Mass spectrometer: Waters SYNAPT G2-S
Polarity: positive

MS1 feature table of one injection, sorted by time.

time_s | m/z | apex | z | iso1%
18 | 152.9795 | 1.5e2 | - | -
23 | 307.8600 | 8.6e2 | - | -
23 | 210.9298 | 4.9e2 | - | -
23 | 216.9394 | 3.3e2 | - | -
23 | 282.9255 | 2.9e2 | - | -
23 | 234.9408 | 2.2e2 | - | -
26 | 102.0131 | 4.7e2 | - | -
26 | 195.1205 | 1.7e2 | - | -
31 | 312.8432 | 2.0e2 | - | -
38 | 171.1490 | 1.4e3 | - | -
54 | 153.0657 | 7.9e2 | - | -
54 | 165.0545 | 6.8e2 | - | -
59 | 112.9558 | 1.7e3 | - | -
59 | 354.1083 | 1.5e3 | - | -
59 | 130.9663 | 1.3e3 | - | -
59 | 190.9327 | 1.0e3 | - | -
59 | 136.0754 | 9.9e2 | - | -
59 | 148.9323 | 9.4e2 | - | -
59 | 189.0072 | 8.7e2 | - | -
59 | 157.9657 | 7.8e2 | - | -
59 | 205.9879 | 7.3e2 | - | -
59 | 107.9061 | 6.1e2 | - | -
59 | 173.0128 | 6.0e2 | - | -
59 | 161.9613 | 5.5e2 | - | -
59 | 123.0552 | 5.5e2 | - | -
59 | 100.9909 | 5.4e2 | - | -
59 | 133.9666 | 5.2e2 | - | -
59 | 280.0941 | 4.2e2 | - | -
59 | 150.9291 | 2.7e2 | - | -
59 | 150.0238 | 1.9e2 | - | -
62 | 117.0571 | 2.1e3 | - | -
62 | 215.9711 | 2.0e3 | - | -
62 | 205.0969 | 1.9e3 | - | -
62 | 132.1021 | 1.5e3 | - | -
62 | 231.1196 | 1.4e3 | - | -
62 | 154.9661 | 1.3e3 | - | -
62 | 113.9397 | 1.0e3 | - | -
62 | 173.9613 | 8.9e2 | - | -
62 | 110.9757 | 8.5e2 | - | -
62 | 197.9606 | 7.8e2 | - | -
62 | 158.9962 | 7.8e2 | - | -
62 | 116.0706 | 7.5e2 | - | -
62 | 126.9481 | 7.3e2 | - | -
62 | 187.1259 | 6.7e2 | - | -
62 | 167.9739 | 5.6e2 | - | -
62 | 139.9558 | 5.2e2 | - | -
62 | 270.9659 | 3.9e2 | - | -
62 | 265.0223 | 3.6e2 | - | -
62 | 209.9277 | 3.5e2 | - | -
62 | 144.9577 | 3.2e2 | - | -
62 | 164.9206 | 3.1e2 | - | -
66 | 133.9276 | 1.1e3 | - | -
66 | 115.9560 | 4.1e2 | - | -
66 | 185.8834 | 3.5e2 | - | -
66 | 135.9258 | 3.2e2 | - | -
66 | 155.9865 | 3.2e2 | - | -
66 | 158.9694 | 2.8e2 | - | -
66 | 144.9810 | 2.8e2 | - | -
71 | 130.9790 | 1.4e3 | 1 | 17
71 | 128.9860 | 1.4e3 | - | -
71 | 270.0207 | 9.3e2 | - | -
71 | 156.9745 | 8.5e2 | - | -
71 | 253.9891 | 6.2e2 | - | -
71 | 112.9684 | 5.9e2 | - | -
71 | 112.9886 | 5.3e2 | - | -
71 | 218.8676 | 4.6e2 | - | -
71 | 143.9583 | 4.5e2 | - | -
71 | 135.9454 | 2.3e2 | - | -
71 | 207.9688 | 2.3e2 | - | -
74 | 413.2638 | 2.1e3 | 1 | 30
74 | 113.9762 | 2.0e3 | - | -
74 | 111.9841 | 1.9e3 | - | -
74 | 189.0433 | 1.2e3 | - | -
74 | 156.0229 | 9.4e2 | - | -
74 | 173.9302 | 9.2e2 | - | -
74 | 208.9559 | 8.5e2 | - | -
74 | 174.9909 | 7.2e2 | - | -
74 | 115.9661 | 7.1e2 | - | -
74 | 211.9429 | 5.6e2 | - | -
74 | 189.9455 | 5.1e2 | - | -
74 | 239.9381 | 4.8e2 | - | -
74 | 139.0082 | 4.7e2 | - | -
74 | 179.0636 | 4.0e2 | - | -
74 | 227.9732 | 2.7e2 | - | -
74 | 250.9907 | 2.7e2 | - | -
74 | 293.8525 | 2.2e2 | - | -
79 | 156.0094 | 1.0e3 | - | -
79 | 100.9321 | 9.4e2 | - | -
79 | 118.9428 | 6.2e2 | - | -
79 | 193.9309 | 5.5e2 | - | -
79 | 199.0220 | 3.4e2 | - | -
79 | 142.9786 | 3.4e2 | - | -
79 | 252.0109 | 2.9e2 | - | -
79 | 209.9376 | 2.3e2 | - | -
79 | 113.0600 | 2.1e2 | - | -
79 | 185.8914 | 1.9e2 | - | -
82 | 150.9143 | 1.2e3 | - | -
82 | 251.9061 | 6.3e2 | - | -
82 | 139.9634 | 6.2e2 | - | -
82 | 216.9399 | 5.7e2 | - | -
82 | 237.9567 | 5.1e2 | - | -
82 | 328.9677 | 3.9e2 | - | -
82 | 230.8980 | 3.9e2 | - | -
82 | 347.9967 | 3.4e2 | - | -
82 | 246.8605 | 3.3e2 | - | -
82 | 156.9614 | 2.9e2 | - | -
82 | 174.0088 | 2.8e2 | - | -
82 | 220.9369 | 2.0e2 | - | -
82 | 101.9574 | 1.9e2 | - | -
82 | 100.9682 | 1.9e2 | - | -
82 | 162.9377 | 1.7e2 | - | -
82 | 212.9186 | 1.5e2 | - | -
87 | 229.8988 | 1.9e3 | - | -
87 | 219.9355 | 6.9e2 | - | -
87 | 218.8658 | 6.5e2 | - | -
87 | 279.8644 | 5.9e2 | - | -
87 | 160.9642 | 5.8e2 | - | -
87 | 168.9244 | 5.1e2 | - | -
87 | 185.9852 | 5.0e2 | - | -
87 | 127.9795 | 5.0e2 | - | -
87 | 138.9634 | 4.8e2 | - | -
87 | 411.7566 | 3.7e2 | - | -
87 | 289.9376 | 3.5e2 | - | -
87 | 177.1281 | 2.6e2 | - | -
87 | 131.9877 | 1.9e2 | - | -
87 | 114.9584 | 1.8e2 | - | -
87 | 221.1625 | 1.6e2 | - | -
90 | 116.9742 | 8.0e2 | - | -
90 | 288.9387 | 7.2e2 | - | -
90 | 101.9641 | 3.5e2 | - | -
90 | 213.8884 | 3.3e2 | - | -
90 | 273.8857 | 2.9e2 | - | -
90 | 166.9571 | 2.7e2 | - | -
90 | 107.9600 | 1.8e2 | - | -
90 | 285.9447 | 1.7e2 | - | -
90 | 174.1279 | 1.6e2 | - | -
94 | 111.9684 | 7.7e2 | - | -
94 | 365.1053 | 7.1e2 | - | -
94 | 178.9088 | 4.5e2 | - | -
94 | 357.8419 | 4.2e2 | - | -
94 | 234.9503 | 3.4e2 | - | -
94 | 132.9040 | 2.4e2 | - | -
94 | 339.9181 | 2.3e2 | - | -
94 | 180.8912 | 2.1e2 | - | -
94 | 231.8965 | 2.0e2 | - | -
94 | 259.9094 | 1.8e2 | - | -
99 | 307.8596 | 6.9e2 | - | -
99 | 305.9494 | 6.9e2 | - | -
99 | 357.8392 | 6.8e2 | - | -
99 | 278.9839 | 3.5e2 | - | -
99 | 367.8295 | 3.3e2 | - | -
99 | 267.1326 | 3.2e2 | - | -
99 | 258.8843 | 2.8e2 | - | -
99 | 355.8920 | 1.5e2 | - | -
102 | 237.9597 | 6.7e2 | - | -
102 | 246.8956 | 4.1e2 | - | -
102 | 348.8844 | 1.7e2 | - | -
102 | 407.8203 | 1.6e2 | - | -
102 | 311.9348 | 1.5e2 | - | -
107 | 194.1169 | 1.8e3 | - | -
107 | 223.0932 | 1.2e3 | - | -
107 | 230.8901 | 4.9e2 | - | -
107 | 138.9883 | 3.4e2 | - | -
107 | 285.8812 | 2.8e2 | - | -
107 | 273.8898 | 2.7e2 | - | -
107 | 297.8729 | 2.6e2 | - | -
107 | 315.8436 | 1.6e2 | - | -
107 | 219.8997 | 1.4e2 | - | -
110 | 223.0951 | 7.7e2 | - | -
110 | 181.9314 | 4.7e2 | - | -
110 | 136.9306 | 4.3e2 | - | -
110 | 367.8212 | 3.7e2 | - | -
110 | 275.8871 | 3.5e2 | - | -
110 | 149.0232 | 3.3e2 | - | -
110 | 335.8602 | 2.3e2 | - | -
110 | 210.1120 | 2.0e2 | - | -
115 | 166.0858 | 1.7e3 | - | -
115 | 103.0541 | 1.4e3 | - | -
115 | 178.1221 | 3.0e2 | - | -
115 | 185.9828 | 2.0e2 | - | -
115 | 182.9610 | 1.8e2 | - | -
118 | 189.0430 | 1.8e3 | - | -
118 | 253.9900 | 5.4e2 | - | -
118 | 115.9788 | 2.9e2 | - | -
118 | 270.9171 | 2.0e2 | - | -
118 | 138.9711 | 1.7e2 | - | -
118 | 107.0493 | 1.6e2 | - | -
122 | 327.1999 | 4.0e2 | - | -
122 | 259.1147 | 2.9e2 | - | -
122 | 110.0087 | 1.9e2 | - | -
126 | 201.0730 | 2.1e3 | - | -
126 | 213.1096 | 1.5e3 | - | -
126 | 133.0856 | 8.5e2 | - | -
126 | 137.9640 | 4.3e2 | - | -
126 | 241.8835 | 3.7e2 | - | -
126 | 389.8130 | 1.8e2 | - | -
126 | 161.0970 | 1.6e2 | - | -
130 | 445.2617 | 1.5e3 | - | -
130 | 197.1282 | 1.4e3 | - | -
130 | 116.9676 | 1.1e3 | - | -
130 | 231.1194 | 8.9e2 | - | -
130 | 319.1732 | 5.9e2 | - | -
130 | 201.1090 | 4.4e2 | - | -
130 | 169.0866 | 3.2e2 | - | -
130 | 109.9694 | 3.0e2 | - | -
130 | 141.0707 | 2.8e2 | - | -
130 | 100.9328 | 2.1e2 | - | -
135 | 171.0995 | 1.3e3 | - | -
135 | 533.3128 | 4.3e2 | - | -
135 | 140.9934 | 3.2e2 | - | -
135 | 130.0075 | 2.2e2 | - | -
138 | 599.3224 | 1.8e3 | - | -
138 | 333.1879 | 1.7e3 | - | -
138 | 459.2774 | 1.2e3 | - | -
138 | 114.0914 | 8.0e2 | - | -
138 | 211.0925 | 5.4e2 | - | -
138 | 421.2036 | 5.0e2 | - | -
138 | 225.0404 | 3.4e2 | - | -
143 | 223.0936 | 1.7e3 | - | -
143 | 245.1356 | 1.3e3 | - | -
143 | 333.1665 | 1.1e3 | - | -
143 | 275.1461 | 5.8e2 | - | -
143 | 177.1122 | 5.3e2 | - | -
143 | 253.1047 | 4.4e2 | - | -
143 | 283.1151 | 2.8e2 | - | -
146 | 489.2896 | 1.1e3 | - | -
146 | 187.0967 | 3.9e2 | - | -
146 | 124.0867 | 2.7e2 | - | -
146 | 297.1674 | 2.5e2 | - | -
146 | 313.8802 | 2.2e2 | - | -
146 | 273.8549 | 2.0e2 | - | -
146 | 128.9720 | 1.7e2 | - | -
146 | 174.0558 | 1.2e2 | - | -
150 | 227.0886 | 1.2e3 | - | -
150 | 318.1647 | 8.9e2 | - | -
150 | 289.1611 | 8.6e2 | - | -
150 | 613.3375 | 7.4e2 | - | -
150 | 269.9154 | 6.5e2 | - | -
150 | 355.1795 | 5.6e2 | - | -
150 | 653.9939 | 4.3e2 | - | -
150 | 149.9271 | 3.0e2 | - | -
155 | 123.0805 | 9.5e2 | - | -
155 | 149.9065 | 7.8e2 | - | -
155 | 240.0079 | 7.2e2 | - | -
155 | 207.1002 | 6.1e2 | - | -
155 | 303.1412 | 5.7e2 | - | -
155 | 225.0441 | 5.4e2 | - | -
155 | 262.8567 | 4.2e2 | - | -
155 | 192.9261 | 3.9e2 | - | -
155 | 252.8965 | 3.2e2 | - | -
155 | 210.1081 | 3.1e2 | - | -
155 | 369.8297 | 2.9e2 | - | -
155 | 435.2178 | 2.8e2 | - | -
155 | 249.1101 | 2.4e2 | - | -
155 | 116.9703 | 2.4e2 | - | -
155 | 149.9524 | 2.4e2 | - | -
155 | 185.9256 | 2.1e2 | - | -
155 | 105.9629 | 1.7e2 | - | -
155 | 210.9410 | 1.7e2 | - | -
155 | 221.1154 | 1.7e2 | - | -
155 | 363.8613 | 1.4e2 | - | -
158 | 227.1281 | 7.6e2 | - | -
158 | 302.9175 | 6.8e2 | - | -
158 | 114.9646 | 6.0e2 | - | -
158 | 267.1185 | 5.6e2 | - | -
158 | 304.9143 | 4.1e2 | - | -
158 | 316.9949 | 4.0e2 | - | -
158 | 381.0797 | 3.4e2 | - | -
158 | 272.0335 | 2.5e2 | - | -
158 | 270.9171 | 2.4e2 | - | -
158 | 296.9059 | 1.9e2 | - | -
163 | 314.9943 | 8.0e2 | - | -
163 | 165.0472 | 3.7e2 | - | -
163 | 600.3249 | 3.2e2 | - | -
163 | 231.0040 | 2.6e2 | - | -
163 | 115.9788 | 2.4e2 | - | -
163 | 238.9351 | 1.8e2 | - | -
163 | 145.9539 | 1.8e2 | - | -
163 | 101.9572 | 1.4e2 | - | -
166 | 499.1897 | 6.2e2 | - | -
166 | 192.9356 | 4.3e2 | - | -
166 | 375.8496 | 3.1e2 | - | -
166 | 216.9316 | 2.8e2 | - | -
166 | 239.9564 | 2.0e2 | - | -
166 | 182.9334 | 1.7e2 | - | -
166 | 226.9518 | 1.6e2 | - | -
166 | 140.9700 | 1.5e2 | - | -
171 | 193.9172 | 8.2e2 | - | -
171 | 209.9409 | 6.3e2 | - | -
171 | 271.1523 | 5.1e2 | - | -
171 | 414.2708 | 4.8e2 | - | -
171 | 209.1147 | 4.3e2 | - | -
171 | 166.9587 | 3.6e2 | - | -
171 | 682.1713 | 3.4e2 | - | -
171 | 385.8409 | 3.0e2 | - | -
171 | 780.7942 | 2.9e2 | - | -
171 | 153.9116 | 1.9e2 | - | -
171 | 295.8723 | 1.6e2 | - | -
174 | 207.0979 | 6.7e2 | - | -
174 | 653.8227 | 5.1e2 | - | -
174 | 308.8672 | 3.0e2 | - | -
174 | 219.8977 | 2.6e2 | - | -
174 | 277.1407 | 2.5e2 | - | -
174 | 125.9637 | 1.9e2 | - | -
174 | 185.1145 | 1.7e2 | - | -
178 | 181.9327 | 1.5e3 | - | -
178 | 196.0943 | 6.1e2 | - | -
178 | 303.1758 | 4.4e2 | - | -
178 | 291.8591 | 4.0e2 | - | -
178 | 435.2565 | 3.8e2 | - | -
178 | 205.0822 | 3.2e2 | - | -
178 | 220.9337 | 3.0e2 | - | -
178 | 168.9167 | 2.5e2 | - | -
178 | 201.8667 | 1.6e2 | - | -
183 | 251.1249 | 1.0e3 | - | -
183 | 301.0748 | 6.3e2 | - | -
183 | 188.9373 | 6.1e2 | - | -
183 | 307.1494 | 3.9e2 | - | -
183 | 287.9184 | 3.3e2 | - | -
183 | 263.0846 | 3.3e2 | - | -
183 | 234.9423 | 2.9e2 | - | -
183 | 193.9368 | 2.8e2 | - | -
183 | 247.8952 | 2.8e2 | - | -
183 | 178.1247 | 1.9e2 | - | -
183 | 396.7922 | 1.6e2 | - | -
183 | 179.9393 | 1.0e2 | - | -
186 | 201.1116 | 9.4e2 | - | -
186 | 295.1502 | 4.1e2 | - | -
186 | 219.9304 | 4.0e2 | - | -
186 | 125.0593 | 3.9e2 | - | -
186 | 102.9543 | 3.8e2 | - | -
186 | 210.9292 | 2.9e2 | - | -
186 | 275.8857 | 2.9e2 | - | -
186 | 265.1026 | 2.4e2 | - | -
186 | 140.9615 | 2.1e2 | - | -
186 | 226.1599 | 2.1e2 | - | -
186 | 441.2956 | 2.0e2 | - | -
191 | 273.1662 | 1.9e3 | - | -
191 | 138.9898 | 6.9e2 | - | -
191 | 136.9310 | 3.8e2 | - | -
191 | 237.9323 | 2.6e2 | - | -
191 | 195.1202 | 2.6e2 | - | -
191 | 458.8967 | 2.4e2 | - | -
191 | 205.0840 | 2.3e2 | - | -
191 | 303.8835 | 2.2e2 | - | -
191 | 331.8891 | 1.4e2 | - | -
194 | 243.1186 | 6.9e2 | - | -
194 | 194.9462 | 1.3e2 | - | -
199 | 755.3670 | 8.4e2 | 2 | 46
199 | 120.0807 | 6.1e2 | - | -
199 | 755.1095 | 5.6e2 | 2 | 86
199 | 243.8968 | 3.0e2 | - | -
199 | 273.8885 | 2.5e2 | - | -
199 | 311.9334 | 2.3e2 | - | -
199 | 233.1133 | 1.5e2 | - | -
202 | 229.1407 | 2.1e3 | 1 | 12
202 | 178.9083 | 3.3e2 | - | -
202 | 182.9613 | 2.4e2 | - | -
202 | 144.9921 | 2.3e2 | - | -
202 | 174.9379 | 2.1e2 | - | -
202 | 110.0092 | 1.9e2 | - | -
202 | 153.9188 | 1.5e2 | - | -
206 | 124.9557 | 6.4e2 | - | -
206 | 357.8408 | 4.8e2 | - | -
206 | 501.1861 | 3.7e2 | - | -
206 | 103.9565 | 3.0e2 | - | -
206 | 182.9328 | 2.9e2 | - | -
206 | 523.3039 | 2.8e2 | - | -
206 | 297.8753 | 2.0e2 | - | -
206 | 265.1380 | 1.9e2 | - | -
211 | 179.9170 | 1.0e3 | - | -
211 | 158.1894 | 6.1e2 | - | -
211 | 650.8173 | 3.9e2 | - | -
211 | 135.0441 | 3.9e2 | - | -
211 | 780.5888 | 3.5e2 | - | -
211 | 185.9273 | 3.4e2 | - | -
211 | 145.9298 | 2.9e2 | - | -
211 | 309.1666 | 2.4e2 | - | -
211 | 156.9650 | 2.2e2 | - | -
211 | 238.9373 | 2.0e2 | - | -
211 | 128.9512 | 1.8e2 | - | -
214 | 130.0648 | 1.0e3 | - | -
214 | 102.0130 | 8.5e2 | - | -
214 | 209.9440 | 5.9e2 | - | -
214 | 146.0595 | 5.1e2 | - | -
214 | 246.8933 | 4.9e2 | - | -
214 | 391.2295 | 4.1e2 | - | -
214 | 221.0609 | 3.5e2 | - | -
214 | 243.8835 | 2.9e2 | - | -
214 | 274.1702 | 2.9e2 | - | -
214 | 288.8654 | 1.7e2 | - | -
214 | 221.1594 | 1.3e2 | - | -
219 | 290.8573 | 1.3e3 | - | -
219 | 192.9202 | 2.8e2 | - | -
219 | 159.9685 | 1.6e2 | - | -
222 | 135.9920 | 5.2e2 | - | -
222 | 310.9350 | 4.6e2 | - | -
222 | 549.1836 | 3.1e2 | - | -
222 | 216.9345 | 2.6e2 | - | -
222 | 309.1628 | 2.5e2 | - | -
